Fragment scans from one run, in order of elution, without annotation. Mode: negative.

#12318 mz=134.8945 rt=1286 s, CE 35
intense (over 25%): 134.894, 99.925
moderate (5 to 25%): 90.935, 59.013, 78.113, 81.977

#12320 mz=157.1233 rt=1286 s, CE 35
intense (over 25%): 59.014

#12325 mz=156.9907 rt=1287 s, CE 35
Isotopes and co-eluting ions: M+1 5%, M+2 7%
intense (over 25%): 59.014

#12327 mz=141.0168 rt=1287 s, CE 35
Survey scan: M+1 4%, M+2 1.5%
intense (over 25%): 59.014

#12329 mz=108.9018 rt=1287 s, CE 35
intense (over 25%): 73.660, 63.706, 55.146, 55.757, 52.206, 68.383

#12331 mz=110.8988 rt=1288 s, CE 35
intense (over 25%): 77.872, 85.505, 105.835, 52.927, 85.326, 81.123, 61.624

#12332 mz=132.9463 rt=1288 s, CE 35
intense (over 25%): 59.013
moderate (5 to 25%): 87.647, 109.199, 59.876, 69.810, 63.388, 80.134, 53.071

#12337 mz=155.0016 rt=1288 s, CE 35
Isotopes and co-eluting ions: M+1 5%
intense (over 25%): 59.014

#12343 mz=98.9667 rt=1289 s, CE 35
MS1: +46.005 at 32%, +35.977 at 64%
intense (over 25%): 60.993, 57.308, 68.708, 61.659, 68.927, 58.767, 89.020

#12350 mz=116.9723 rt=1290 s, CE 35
intense (over 25%): 59.013, 99.925, 73.029, 65.067, 99.866, 53.996

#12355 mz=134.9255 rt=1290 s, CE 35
intense (over 25%): 59.013, 99.925, 107.050

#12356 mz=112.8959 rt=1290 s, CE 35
intense (over 25%): 68.995, 72.951, 87.998, 64.955

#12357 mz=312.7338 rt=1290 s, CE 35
intense (over 25%): 108.901, 150.005, 194.194, 220.008

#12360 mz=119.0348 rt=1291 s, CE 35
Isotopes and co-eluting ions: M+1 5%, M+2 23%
intense (over 25%): 59.014

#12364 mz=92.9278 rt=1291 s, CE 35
intense (over 25%): 65.014, 59.013, 65.998, 88.001

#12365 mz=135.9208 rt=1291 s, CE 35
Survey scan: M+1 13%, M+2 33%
intense (over 25%): 61.988
moderate (5 to 25%): 114.792, 53.310, 85.857, 129.369, 93.658, 60.526

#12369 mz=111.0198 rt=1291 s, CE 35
intense (over 25%): 111.019, 52.931, 91.922, 67.015, 78.890

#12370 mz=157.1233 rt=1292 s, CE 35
intense (over 25%): 59.014

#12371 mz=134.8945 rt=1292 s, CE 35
intense (over 25%): 134.894, 59.013, 90.935, 107.050, 99.925, 68.948

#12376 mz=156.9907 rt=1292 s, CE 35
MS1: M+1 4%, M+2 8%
intense (over 25%): 59.014

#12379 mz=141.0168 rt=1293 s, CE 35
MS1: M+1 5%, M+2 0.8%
intense (over 25%): 59.014

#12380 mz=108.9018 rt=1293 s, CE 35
intense (over 25%): 55.386, 68.698, 53.187, 75.659, 71.757

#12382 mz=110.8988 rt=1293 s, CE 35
intense (over 25%): 91.807, 57.655, 107.783, 73.269, 108.072, 54.910, 58.280, 53.349, 71.277

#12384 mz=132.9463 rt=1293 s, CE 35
intense (over 25%): 59.013, 68.518, 89.581
moderate (5 to 25%): 105.702, 76.282, 82.593, 99.308, 58.649

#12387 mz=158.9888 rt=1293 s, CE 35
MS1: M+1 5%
intense (over 25%): 59.014
faint (up to 5%): 61.018

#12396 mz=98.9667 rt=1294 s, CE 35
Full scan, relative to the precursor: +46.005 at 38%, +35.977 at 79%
intense (over 25%): 60.993, 61.468, 92.833, 82.731, 53.147, 53.170

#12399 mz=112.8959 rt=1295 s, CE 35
intense (over 25%): 68.995, 80.419, 67.963, 65.426, 90.835, 69.701, 60.942, 51.093, 73.861

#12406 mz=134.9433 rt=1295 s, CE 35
intense (over 25%): 59.013, 99.926, 107.050, 70.055, 75.003

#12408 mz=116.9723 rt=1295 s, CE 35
intense (over 25%): 59.013, 99.925, 88.910, 98.039, 94.132

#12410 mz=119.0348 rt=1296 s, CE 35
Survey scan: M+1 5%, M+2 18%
intense (over 25%): 59.014

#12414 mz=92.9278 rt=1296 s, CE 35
intense (over 25%): 65.014, 63.736, 59.178, 74.570

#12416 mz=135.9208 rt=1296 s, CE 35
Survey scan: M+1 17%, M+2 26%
intense (over 25%): 61.988
moderate (5 to 25%): 118.000, 94.044, 107.050

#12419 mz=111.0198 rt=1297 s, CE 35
intense (over 25%): 101.172, 106.765, 62.582, 62.247, 60.221, 62.224, 111.019, 74.217, 92.711, 75.522

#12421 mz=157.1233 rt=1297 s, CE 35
intense (over 25%): 59.014

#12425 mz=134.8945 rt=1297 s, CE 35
intense (over 25%): 134.894, 59.013, 107.050, 128.076

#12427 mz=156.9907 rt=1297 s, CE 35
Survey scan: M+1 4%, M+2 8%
intense (over 25%): 59.014

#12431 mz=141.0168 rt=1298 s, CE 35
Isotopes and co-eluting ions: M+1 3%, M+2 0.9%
intense (over 25%): 59.014

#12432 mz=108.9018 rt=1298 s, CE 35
intense (over 25%): 73.027, 98.872, 80.826, 53.153, 69.405, 62.032, 88.727, 67.669

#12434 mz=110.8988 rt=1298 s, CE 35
intense (over 25%): 62.433, 67.398, 92.438, 63.100, 66.474, 93.526, 53.170, 95.611, 60.327, 56.619, 67.161, 54.808, 55.688

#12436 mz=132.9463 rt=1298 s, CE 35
intense (over 25%): 59.013, 72.753, 66.210, 52.532, 80.435, 126.939, 124.183, 67.753, 55.091, 85.636

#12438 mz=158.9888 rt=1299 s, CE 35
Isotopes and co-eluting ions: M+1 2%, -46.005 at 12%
intense (over 25%): 59.014
faint (up to 5%): 61.018, 60.993

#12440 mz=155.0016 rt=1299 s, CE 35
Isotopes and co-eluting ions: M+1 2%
intense (over 25%): 59.014

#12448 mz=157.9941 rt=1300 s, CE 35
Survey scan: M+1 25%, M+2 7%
intense (over 25%): 59.014, 60.017

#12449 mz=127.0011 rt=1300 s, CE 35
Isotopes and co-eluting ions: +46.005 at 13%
intense (over 25%): 59.014
moderate (5 to 25%): 70.486, 52.412, 74.624, 54.153, 74.723, 71.207, 113.706, 73.339, 84.837

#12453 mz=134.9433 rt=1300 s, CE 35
intense (over 25%): 59.013, 76.021, 74.883, 128.034

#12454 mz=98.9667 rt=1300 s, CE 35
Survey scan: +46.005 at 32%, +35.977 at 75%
intense (over 25%): 60.993
moderate (5 to 25%): 64.711, 89.271, 54.713, 93.150, 59.304

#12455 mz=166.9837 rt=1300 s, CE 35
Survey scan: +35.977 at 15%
intense (over 25%): 131.034, 54.076, 76.962, 129.909

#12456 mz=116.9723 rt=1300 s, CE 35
intense (over 25%): 99.925, 59.013, 79.632, 56.660, 51.224, 98.380, 93.655, 50.297, 84.115, 54.571, 78.755, 51.292

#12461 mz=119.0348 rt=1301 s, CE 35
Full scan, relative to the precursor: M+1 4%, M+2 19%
intense (over 25%): 59.014

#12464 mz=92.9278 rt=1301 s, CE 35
intense (over 25%): 59.013, 65.014, 52.013, 62.006

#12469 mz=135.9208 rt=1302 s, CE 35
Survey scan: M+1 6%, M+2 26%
intense (over 25%): 61.988
moderate (5 to 25%): 75.976, 72.095, 70.983, 58.037

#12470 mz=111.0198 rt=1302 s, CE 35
intense (over 25%): 108.258, 57.130, 61.341, 102.125, 72.858, 80.513, 59.772

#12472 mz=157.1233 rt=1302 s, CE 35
intense (over 25%): 59.014

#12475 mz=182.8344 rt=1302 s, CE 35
intense (over 25%): 173.553, 108.902, 173.573, 91.675, 106.584, 81.106, 64.129, 87.844, 100.763, 66.712, 158.705, 180.449

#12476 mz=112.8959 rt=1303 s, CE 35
intense (over 25%): 68.995, 76.345, 87.804, 100.423, 70.070, 58.307, 70.203

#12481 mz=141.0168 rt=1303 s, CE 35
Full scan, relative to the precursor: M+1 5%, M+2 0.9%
intense (over 25%): 59.014

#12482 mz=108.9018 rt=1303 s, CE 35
intense (over 25%): 56.094, 50.120, 72.159, 50.409

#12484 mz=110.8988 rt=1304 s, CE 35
intense (over 25%): 103.109, 78.793, 107.920, 52.941, 106.280, 88.129, 67.144, 51.260, 53.151

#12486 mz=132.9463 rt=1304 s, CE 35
intense (over 25%): 59.013, 63.299
moderate (5 to 25%): 54.354, 73.025, 54.675, 66.293, 58.051, 59.593, 58.447

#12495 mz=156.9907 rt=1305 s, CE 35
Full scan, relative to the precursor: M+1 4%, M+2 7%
intense (over 25%): 59.014

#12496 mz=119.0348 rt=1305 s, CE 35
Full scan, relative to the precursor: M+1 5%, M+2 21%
intense (over 25%): 59.014

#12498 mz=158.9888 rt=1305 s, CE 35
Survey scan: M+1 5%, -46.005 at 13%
intense (over 25%): 59.014
faint (up to 5%): 61.018, 60.993, 60.017

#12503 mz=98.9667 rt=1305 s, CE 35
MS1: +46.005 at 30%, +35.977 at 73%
intense (over 25%): 60.993, 87.573, 54.043, 55.674, 83.237, 69.135, 55.583, 58.415, 63.305

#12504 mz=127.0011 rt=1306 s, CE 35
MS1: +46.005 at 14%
intense (over 25%): 59.014
moderate (5 to 25%): 52.843, 85.370, 92.683, 53.093, 84.563

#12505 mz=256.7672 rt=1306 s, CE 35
intense (over 25%): 108.902, 59.014
moderate (5 to 25%): 93.914, 167.204, 151.821, 170.804, 178.984

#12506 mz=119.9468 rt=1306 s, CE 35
intense (over 25%): 59.014
moderate (5 to 25%): 60.017

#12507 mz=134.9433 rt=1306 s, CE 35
intense (over 25%): 59.013, 107.050, 99.926, 107.039, 58.946, 129.939

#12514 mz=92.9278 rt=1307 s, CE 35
intense (over 25%): 59.013, 88.694, 59.028, 86.832, 88.413, 82.767, 82.445, 68.722, 69.581

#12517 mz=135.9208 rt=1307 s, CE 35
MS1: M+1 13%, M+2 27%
intense (over 25%): 61.988
moderate (5 to 25%): 107.050, 110.983, 113.004

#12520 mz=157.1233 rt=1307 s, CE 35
intense (over 25%): 59.014

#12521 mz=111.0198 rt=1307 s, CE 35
intense (over 25%): 111.020, 92.926, 78.111, 61.928

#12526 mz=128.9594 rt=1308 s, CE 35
intense (over 25%): 116.951, 58.039, 126.036, 86.932

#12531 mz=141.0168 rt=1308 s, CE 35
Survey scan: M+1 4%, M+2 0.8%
intense (over 25%): 59.014

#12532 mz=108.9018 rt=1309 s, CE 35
intense (over 25%): 76.772, 78.078, 53.269, 86.397, 64.226, 55.153, 62.572, 67.171, 59.298, 51.039, 82.987

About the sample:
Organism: Vibrio cholerae
Mass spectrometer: Thermo Fusion Orbitrap
Sample: method: hilic neg; material: bacterial cells; strain: N16961 background; factor: mutanat; sample source: Bacterial origin
Title: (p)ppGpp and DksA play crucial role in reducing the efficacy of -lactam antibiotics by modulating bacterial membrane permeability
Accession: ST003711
